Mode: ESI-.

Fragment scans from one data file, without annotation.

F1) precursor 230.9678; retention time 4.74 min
230.9678=82 202.0788=8 186.9780=6 80.9169=100

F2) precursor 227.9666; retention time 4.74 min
227.9666=94 202.0788=18 182.0752=21 181.0718=10 78.9189=100

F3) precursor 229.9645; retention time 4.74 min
229.9646=96 202.0788=2 185.9746=7 80.9169=100

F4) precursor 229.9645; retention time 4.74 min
229.9646=78 202.0788=14 80.9169=100

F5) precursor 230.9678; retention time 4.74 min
230.9678=79 202.0788=7 186.9781=5 80.9168=100

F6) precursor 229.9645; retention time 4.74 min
229.9647=87 185.9747=7 80.9169=100

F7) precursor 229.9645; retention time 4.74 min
229.9645=93 202.0788=12 80.9169=100

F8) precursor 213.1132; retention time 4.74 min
213.1132=100

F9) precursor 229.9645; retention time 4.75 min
229.9645=96 227.9666=100

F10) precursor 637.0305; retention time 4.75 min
637.0303=100 480.0340=3 479.0260=7 202.0788=2 80.9651=5 79.9573=15

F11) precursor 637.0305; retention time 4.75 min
637.0310=100 479.0270=7 202.0788=3 80.9652=5 79.9574=13

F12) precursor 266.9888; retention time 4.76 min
266.9889=100

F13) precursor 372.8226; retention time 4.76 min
372.8227=100 202.0788=4 126.9051=23

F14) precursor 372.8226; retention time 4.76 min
372.8229=100 202.0788=12 126.9052=23

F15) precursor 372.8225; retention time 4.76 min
372.8227=100 202.0788=4 126.9051=25

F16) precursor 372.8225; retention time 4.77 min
372.8228=100 202.0788=5 126.9051=25

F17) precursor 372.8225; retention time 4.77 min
372.8226=100 202.0788=14 126.9051=25

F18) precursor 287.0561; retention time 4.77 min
287.0561=100

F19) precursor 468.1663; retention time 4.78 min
468.1663=100

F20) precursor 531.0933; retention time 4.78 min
531.0931=100

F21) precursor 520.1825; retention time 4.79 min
202.0788=2 61.9885=100

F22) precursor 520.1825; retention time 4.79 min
202.0788=4 61.9885=100

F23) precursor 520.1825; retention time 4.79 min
202.0788=19 61.9884=100

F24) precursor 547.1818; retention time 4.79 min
89.0244=59 88.9880=100

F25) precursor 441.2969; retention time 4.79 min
441.2969=100

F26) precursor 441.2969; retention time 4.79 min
441.2972=100 397.2688=20 331.2757=16 202.0788=16 59.0139=19

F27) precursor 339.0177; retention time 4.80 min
339.0177=100

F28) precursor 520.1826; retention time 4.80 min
61.9885=100

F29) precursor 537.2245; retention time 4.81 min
537.2244=100

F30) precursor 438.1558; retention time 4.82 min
438.1558=100

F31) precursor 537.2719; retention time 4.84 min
537.2720=100

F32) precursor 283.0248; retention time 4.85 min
283.0248=100

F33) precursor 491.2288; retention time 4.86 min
491.2289=100

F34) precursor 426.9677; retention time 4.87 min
426.9677=100

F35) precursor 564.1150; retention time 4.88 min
502.1224=6 501.1193=100 362.0782=7 361.0714=35 254.0585=45 202.0788=5 61.9884=25

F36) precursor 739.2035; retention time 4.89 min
739.2035=100

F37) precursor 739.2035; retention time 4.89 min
284.0285=3 283.1086=9 283.0253=100 257.0459=29 255.0302=5 243.0300=14 242.0223=3 239.0352=19 227.0352=7 215.0353=5 202.0788=4 199.0403=3 183.0451=2

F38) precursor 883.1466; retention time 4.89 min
427.9716=2 426.9677=100 406.9611=17 202.0788=3

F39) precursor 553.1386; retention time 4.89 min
202.0788=7 96.9602=100

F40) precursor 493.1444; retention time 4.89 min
493.1467=100 202.0788=12 54.7947=4
